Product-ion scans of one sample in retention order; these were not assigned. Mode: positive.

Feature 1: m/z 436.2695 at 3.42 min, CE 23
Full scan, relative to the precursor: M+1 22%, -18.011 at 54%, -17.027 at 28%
349.4214 87
235.4102 89
233.3827 87
193.5696 88
130.4467 89
113.1906 93
93.5773 82
92.7472 95
79.2281 94
77.3866 85
70.7181 100
63.8199 96
58.8703 94
57.9697 97
57.1164 86
55.2400 82

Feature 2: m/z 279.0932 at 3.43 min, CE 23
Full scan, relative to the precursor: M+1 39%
279.0933 100
175.2010 4
137.9311 4
52.0482 5

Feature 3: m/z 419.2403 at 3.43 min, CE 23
419.2403 100
380.7742 7
312.9995 8
243.9124 7
202.0895 15
127.9655 6
125.0433 9
120.0316 7
75.9237 7

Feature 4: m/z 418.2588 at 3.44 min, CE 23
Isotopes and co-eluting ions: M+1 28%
274.2264 51
228.9657 79
222.7279 62
202.0895 100
169.2657 52
151.2733 49
105.7634 56
80.7251 57
76.5242 53
69.2890 52
66.4377 49
62.4709 53
61.1168 51
53.6150 57
50.5360 50

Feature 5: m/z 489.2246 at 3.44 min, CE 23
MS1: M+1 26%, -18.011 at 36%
489.2251 100
485.2907 6
418.9954 6
202.0898 9
197.2248 5
108.1354 5
61.0670 4
59.9236 5
54.9515 4

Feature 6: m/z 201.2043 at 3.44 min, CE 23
201.2043 100
177.9736 3
118.0082 3
91.9214 3
90.0716 4

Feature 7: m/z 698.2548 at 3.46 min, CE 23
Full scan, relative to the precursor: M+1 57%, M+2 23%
369.1227 96
228.9721 100
173.8377 93
129.1559 86

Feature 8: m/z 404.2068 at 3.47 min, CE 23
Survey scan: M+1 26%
235.6007 68
228.9715 100
126.5880 75
102.3411 68
96.8176 85
62.1793 73
58.2813 72

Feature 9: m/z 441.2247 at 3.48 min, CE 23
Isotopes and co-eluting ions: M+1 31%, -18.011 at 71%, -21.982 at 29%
441.2246 100
228.9642 8
188.9415 4

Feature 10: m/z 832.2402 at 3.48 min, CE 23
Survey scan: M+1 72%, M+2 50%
503.1082 13
482.7554 8
415.0364 12
392.8258 8
359.0298 7
355.0701 100
299.0619 30
281.0519 11
239.0949 13
225.0443 10
221.0849 16
209.8379 8
99.0198 9
88.0974 11

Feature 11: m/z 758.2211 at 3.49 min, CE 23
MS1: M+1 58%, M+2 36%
637.9568 7
503.1072 56
475.0042 8
468.9224 7
442.4778 7
429.0881 64
415.0365 44
359.0281 33
355.0694 51
341.9657 7
341.0181 11
299.0615 100
281.0507 32
239.0953 14
225.0431 9
221.0846 16
149.0450 14
80.9480 16

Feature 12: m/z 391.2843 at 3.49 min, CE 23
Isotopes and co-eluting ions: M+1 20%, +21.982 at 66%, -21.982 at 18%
311.3859 60
307.6636 57
202.0896 100
194.0683 52
184.1395 60
164.1784 53
88.9780 65

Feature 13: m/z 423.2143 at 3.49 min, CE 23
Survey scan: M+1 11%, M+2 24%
423.2144 100
389.7527 7
294.0610 6
228.9647 7
202.0896 12
109.9182 5
63.9598 6

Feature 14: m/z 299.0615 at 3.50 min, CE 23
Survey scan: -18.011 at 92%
299.0621 100
225.1274 60
199.0732 86
81.0454 43
71.9302 43

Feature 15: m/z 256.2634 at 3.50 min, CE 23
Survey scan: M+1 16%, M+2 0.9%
256.2633 100

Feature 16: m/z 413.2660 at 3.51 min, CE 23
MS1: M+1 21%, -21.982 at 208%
413.2660 100
351.2730 13
256.2290 13
240.9081 11
229.2074 11
211.0414 13
138.1482 12
110.0136 13
88.9783 12
86.8778 13
77.9095 12

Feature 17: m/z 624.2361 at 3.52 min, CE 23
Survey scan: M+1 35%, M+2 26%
618.8938 100
539.3809 88
438.3935 95
419.7145 83
414.4830 83
398.9495 85
394.1509 96
209.1429 97

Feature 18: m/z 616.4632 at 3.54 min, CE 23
365.8858 73
304.9274 73
274.2839 73
172.1170 74
164.9408 76
133.0865 100
90.0413 72

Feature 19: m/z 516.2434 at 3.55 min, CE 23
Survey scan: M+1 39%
516.2431 100
457.2325 6
291.1195 3
267.9040 3
228.9615 3
181.1732 3
55.9007 3

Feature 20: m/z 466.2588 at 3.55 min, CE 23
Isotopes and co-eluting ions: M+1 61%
442.3335 72
406.8187 64
397.2622 63
340.8078 81
325.2209 67
306.9596 71
302.9334 63
250.8464 63
228.9610 100
137.9542 65
130.0121 63

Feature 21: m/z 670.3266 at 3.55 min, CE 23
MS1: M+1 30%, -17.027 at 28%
480.8923 100
284.8898 83
273.9866 90
248.2010 88

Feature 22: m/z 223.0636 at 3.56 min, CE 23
223.0635 100
87.9765 13
58.0480 15

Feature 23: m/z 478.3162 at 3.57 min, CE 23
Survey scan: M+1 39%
438.5298 79
411.3137 70
393.4200 71
114.8492 100
112.9909 77
95.1114 78
92.0744 75
88.9785 94
78.0127 80

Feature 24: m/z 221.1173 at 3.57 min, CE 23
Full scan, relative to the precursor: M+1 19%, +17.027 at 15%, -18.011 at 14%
221.1172 100
153.9079 4
90.9767 9
71.0421 4
56.9922 4

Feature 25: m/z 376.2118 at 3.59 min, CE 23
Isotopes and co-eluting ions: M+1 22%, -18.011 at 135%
343.3991 60
299.3312 51
283.1737 50
202.0895 100
155.1444 66
93.8874 54
60.9236 56
58.0614 46
56.9400 48

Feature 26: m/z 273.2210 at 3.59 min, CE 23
273.2210 47
273.1846 100
273.1456 15
273.0911 41

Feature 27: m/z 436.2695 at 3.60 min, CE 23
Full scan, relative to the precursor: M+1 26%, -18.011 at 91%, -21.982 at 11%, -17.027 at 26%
231.0908 87
206.1906 100
83.1145 86
79.0333 79

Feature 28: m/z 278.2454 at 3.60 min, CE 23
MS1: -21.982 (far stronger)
278.2453 100
270.5556 64
121.0193 64
117.7632 81
97.4245 59
86.2586 73
85.5381 71
81.5043 94
81.1449 65
54.3269 67

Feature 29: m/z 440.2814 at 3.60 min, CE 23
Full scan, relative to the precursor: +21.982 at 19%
396.7979 59
266.8876 51
202.0895 100
70.0533 51
52.0826 51

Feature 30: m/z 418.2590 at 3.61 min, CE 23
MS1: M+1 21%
266.9099 100
261.0132 73
171.0766 78
131.9258 80
62.0834 83
55.0295 84

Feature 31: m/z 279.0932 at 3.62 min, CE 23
279.0929 100
228.9691 6
173.9649 5
147.1549 5
100.1023 5

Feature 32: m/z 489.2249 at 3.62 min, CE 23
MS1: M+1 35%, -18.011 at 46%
489.2247 100
384.3403 5
271.2522 5
228.9616 6
139.9572 5
62.8941 5

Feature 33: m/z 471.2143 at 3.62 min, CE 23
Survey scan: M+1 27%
471.2142 100
188.1883 12
185.9405 11
176.9718 12
147.9081 10

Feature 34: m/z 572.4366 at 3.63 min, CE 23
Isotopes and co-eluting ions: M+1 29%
413.8352 26
372.8367 26
251.8155 23
205.7895 25
202.0782 100
192.2340 25
167.7914 28

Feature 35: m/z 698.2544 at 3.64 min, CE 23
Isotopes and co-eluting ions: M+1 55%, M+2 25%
571.0883 23
469.7899 24
460.0895 23
408.4338 24
372.0255 22
351.9639 26
295.1040 26
203.0824 25
202.0780 100
167.8922 22
151.8993 25
120.0993 23
76.0054 25

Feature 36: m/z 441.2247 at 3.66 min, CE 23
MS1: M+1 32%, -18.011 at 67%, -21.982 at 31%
441.2245 100
402.4702 4
313.2747 4
231.0835 4
206.8587 4
203.0812 4
202.0775 25
163.2055 4
149.0552 3
89.9808 3

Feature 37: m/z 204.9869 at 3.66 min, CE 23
204.9874 100
202.0780 87
125.8594 14
113.0779 15
88.9782 25
66.8838 14
48.0460 14

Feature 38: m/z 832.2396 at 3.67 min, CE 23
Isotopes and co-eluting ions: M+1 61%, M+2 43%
503.1076 9
429.0887 12
355.0697 100
299.0625 24
281.0514 17
239.0957 17
221.0849 13
107.9671 9

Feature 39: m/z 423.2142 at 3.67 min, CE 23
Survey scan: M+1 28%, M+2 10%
423.2139 100
317.1694 6
222.8223 6
183.8380 5
159.0708 6
80.0524 6

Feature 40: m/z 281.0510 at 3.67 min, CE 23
281.0514 100
208.0188 30
88.9781 38
67.9541 28

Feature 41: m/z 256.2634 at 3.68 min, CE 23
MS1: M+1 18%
256.2632 100

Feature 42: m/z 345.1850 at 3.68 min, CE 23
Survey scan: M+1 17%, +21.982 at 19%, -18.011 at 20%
329.7778 100
208.8905 98
152.8290 87
134.1740 96

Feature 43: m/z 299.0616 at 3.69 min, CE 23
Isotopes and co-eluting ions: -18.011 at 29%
299.0625 79
225.1264 70
202.0896 100
127.1686 63
92.9290 51
87.8691 50
78.0968 42
75.8724 46
57.0030 47

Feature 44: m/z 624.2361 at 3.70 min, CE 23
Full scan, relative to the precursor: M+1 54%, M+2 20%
535.0750 83
464.4154 100
330.2496 83
260.9547 77
107.9774 90

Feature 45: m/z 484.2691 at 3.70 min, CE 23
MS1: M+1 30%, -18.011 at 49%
484.2755 100
368.2923 23
357.0293 24
356.9977 25
281.7155 23
280.0849 23
110.9057 24
90.9504 24
85.0481 23
66.9615 25
58.9087 23

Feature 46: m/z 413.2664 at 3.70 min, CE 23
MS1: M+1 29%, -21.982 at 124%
413.2668 100
380.7708 13
243.9858 12
196.0968 13
106.0010 13

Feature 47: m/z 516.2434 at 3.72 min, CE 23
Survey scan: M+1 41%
516.2429 100
470.0597 3
457.2315 4
454.0710 3
406.9718 3
359.2258 3
320.9081 3
290.6929 3
268.0299 3
227.7561 3
220.0971 3
113.0788 3

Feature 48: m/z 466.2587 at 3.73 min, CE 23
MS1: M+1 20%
329.8140 85
326.8243 86
242.0667 100
241.1016 78
228.9624 85
203.8884 80
63.0691 79

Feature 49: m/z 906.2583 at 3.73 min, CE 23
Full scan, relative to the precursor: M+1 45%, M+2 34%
727.2504 53
547.6962 48
432.9046 60
429.0904 100
355.0686 73
335.0102 51
118.9316 47
116.8386 46
112.0515 52

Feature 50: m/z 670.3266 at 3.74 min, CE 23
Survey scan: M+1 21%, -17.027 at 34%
642.1144 61
614.9092 59
534.5170 60
280.1404 51
249.2614 50
224.0224 51
202.0896 100

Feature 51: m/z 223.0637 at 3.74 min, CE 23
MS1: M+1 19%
223.0635 100
221.2129 13
171.0717 16
168.8193 12
124.0876 16

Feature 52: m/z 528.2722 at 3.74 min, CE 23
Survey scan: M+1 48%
355.6604 91
297.7392 88
294.3272 95
74.9686 100

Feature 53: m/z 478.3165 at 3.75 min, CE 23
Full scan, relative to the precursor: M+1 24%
209.6459 58
202.0895 100
197.0231 54
107.1504 59
86.6225 60
79.9767 52
64.5334 53
53.2830 53

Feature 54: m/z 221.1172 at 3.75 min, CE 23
221.1172 100
90.9767 10
53.0185 4

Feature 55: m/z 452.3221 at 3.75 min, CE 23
438.2815 87
262.2432 99
209.9055 95
108.8456 100
60.9663 92

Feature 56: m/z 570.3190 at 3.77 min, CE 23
500.8722 21
363.8529 19
291.8027 21
198.7834 21
184.0734 100
127.8943 18
72.9750 20

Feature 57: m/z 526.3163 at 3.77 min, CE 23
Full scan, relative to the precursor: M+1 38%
170.0945 100
143.3707 89
131.2644 74
127.2713 75
121.6709 78
110.6427 75
109.0648 81
87.1960 77
86.1237 91
62.1892 83
57.0120 77

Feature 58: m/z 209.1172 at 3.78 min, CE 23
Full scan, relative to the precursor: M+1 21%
209.1173 100
135.0805 66

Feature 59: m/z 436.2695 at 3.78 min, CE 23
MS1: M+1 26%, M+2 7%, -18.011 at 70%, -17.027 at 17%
190.1663 84
128.8250 100
80.0339 69
66.9952 76

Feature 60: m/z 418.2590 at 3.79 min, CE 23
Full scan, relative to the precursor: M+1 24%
358.7080 82
211.9909 83
168.0360 85
138.9812 100
61.9387 91

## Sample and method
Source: Homo sapiens
MS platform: Thermo Orbitrap Exploris 240
Sample: strain: HFF-hTERT fibroblasts; treatment: HCMV infection (TB40/E-GFP); time: 72 hours post infection; material: cultured fibroblast cells; chromatography: Reversed phase; Phenomenex Kinetex C18 (100 x 2.1mm,2.6um)
Study: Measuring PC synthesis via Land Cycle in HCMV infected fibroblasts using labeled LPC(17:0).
